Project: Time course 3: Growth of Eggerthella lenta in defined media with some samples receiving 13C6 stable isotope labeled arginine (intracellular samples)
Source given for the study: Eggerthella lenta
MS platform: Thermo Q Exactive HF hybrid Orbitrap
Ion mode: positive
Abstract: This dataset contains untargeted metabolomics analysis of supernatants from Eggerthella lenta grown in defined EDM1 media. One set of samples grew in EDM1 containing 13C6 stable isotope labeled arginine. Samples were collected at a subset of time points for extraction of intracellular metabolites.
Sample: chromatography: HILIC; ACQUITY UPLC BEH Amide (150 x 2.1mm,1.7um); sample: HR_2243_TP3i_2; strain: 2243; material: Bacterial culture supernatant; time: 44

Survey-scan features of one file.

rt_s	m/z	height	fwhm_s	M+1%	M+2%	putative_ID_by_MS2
62	158.0273	1.8e7	1	-	-
62	87.0918	1.9e7	2	-	-
62	72.0809	7.6e6	2	-	-
62	141.1389	7.2e6	1	-	-
62	114.0916	5.6e6	2	-	-
62	117.1388	3.1e6	2	-	-
62	199.9757	1.7e6	2	-	-
62	70.0653	1.4e6	2	-	-
62	144.1385	1.2e6	2	-	-
62	117.1105	7.7e5	2	-	-
63	287.8893	2.3e7	7	-	-
63	526.4325	7.5e6	2	31	-
63	246.8626	4.1e6	4	-	-
63	140.9620	2.5e6	13	-	-
63	540.4481	2.5e6	2	25	-
63	468.3906	2.3e6	2	-	-
63	482.4061	2.2e6	2	31	-
63	336.3267	2.0e6	2	-	-
63	289.8892	1.9e6	7	-	-
63	142.9592	1.7e6	14	-	-
63	318.7926	1.4e6	4	-	-
63	399.3952	1.4e6	2	-	-
63	264.8733	1.3e6	3	-	-
63	286.8920	1.0e6	5	-	-
63	290.1966	9.9e5	2	-	-
63	538.7238	9.7e5	4	-	-
63	364.7980	8.8e5	5	-	-
63	302.1966	7.6e5	2	-	-
63	105.9539	4.8e6	5	-	-
63	121.9664	3.9e6	5	-	-
63	512.4166	3.0e6	3	-	-
63	488.3015	2.9e6	2	-	-
63	123.9646	1.6e6	4	-	-
63	131.9620	1.4e6	4	-	-
63	392.7930	1.3e6	4	-	-
63	145.9546	1.2e6	21	-	-
63	359.8191	1.0e6	5	-	-
64	460.2702	8.9e7	2	29	5	C26H38NO6+
64	432.2388	5.2e7	3	26	4
64	415.2121	2.1e7	2	27	5
64	570.4585	5.0e6	2	29	-
64	556.4429	3.7e6	2	26	-
64	305.8998	2.5e6	5	10	-
64	119.0857	2.5e6	2	-	-
64	150.0916	2.4e6	2	-	-
64	163.1331	1.7e6	10	-	-
64	500.3801	1.5e6	2	-	-
64	628.5000	1.5e6	2	37	-
64	115.0656	9.6e5	2	-	-
64	281.1387	9.5e5	2	-	-
64	123.0806	8.3e5	6	-	-
64	91.0544	7.5e5	2	-	-
65	182.9854	5.7e7	36	4	12
65	144.9824	5.0e7	4	5	45
65	228.1962	2.9e7	2	13	1	C13H26NO2+
65	97.9689	2.2e7	8	2	-
65	279.0937	1.6e7	2	19	-
65	158.0273	1.5e7	3	7	-
65	159.9694	8.2e6	19	-	-
65	113.9639	8.2e6	4	-	-
65	273.2540	7.0e6	2	14	-
65	404.2073	5.7e6	2	24	-
65	139.9635	5.2e6	14	5	11
65	614.4847	4.3e6	2	39	-
65	143.9594	3.0e6	7	-	-
65	186.9812	2.8e6	37	5	15
65	285.8939	2.7e6	7	-	-
65	142.9622	2.6e6	13	-	-
65	214.0776	2.1e6	13	-	-
65	442.3381	2.0e6	2	23	-
65	72.9373	1.7e6	14	-	-
65	433.8196	1.7e6	5	15	-
65	288.8919	1.6e6	5	-	-
65	140.9960	1.4e6	37	-	-
65	181.9886	1.3e6	37	-	-
65	95.9736	1.2e6	8	-	-
65	98.9615	1.1e6	4	-	-
65	355.0414	8.6e5	12	-	-
65	326.9205	8.4e5	14	-	-
65	100.9321	8.0e5	13	-	-
65	214.1802	4.9e6	3	13	-
65	658.5109	3.0e6	2	-	-
65	387.1807	2.9e6	2	30	-
65	600.4689	2.4e6	2	31	-
65	214.0804	1.8e6	10	-	-
65	259.2384	1.4e6	2	-	-
65	171.1493	1.1e6	36	-	-
65	672.5266	1.1e6	2	-	-
65	214.0741	9.2e5	9	-	-
65	384.2961	2.5e6	3	-	-
65	644.4954	1.3e6	2	-	-
66	219.1875	2.6e7	2	13	-	Tributylphosphine oxide, C12H27OP [M+H]+
66	152.1072	1.4e6	3	-	-
66	702.5372	1.2e6	2	-	-
66	678.4737	1.1e6	2	62	-
67	251.1857	1.6e7	2	12	-
67	341.2805	9.2e6	2	18	-	CUDA (internal standard), C19H36N2O3 [M+H]+
67	309.2276	3.1e6	2	-	-
67	100.0758	2.9e6	7	-	-
67	744.5117	2.1e6	2	77	-
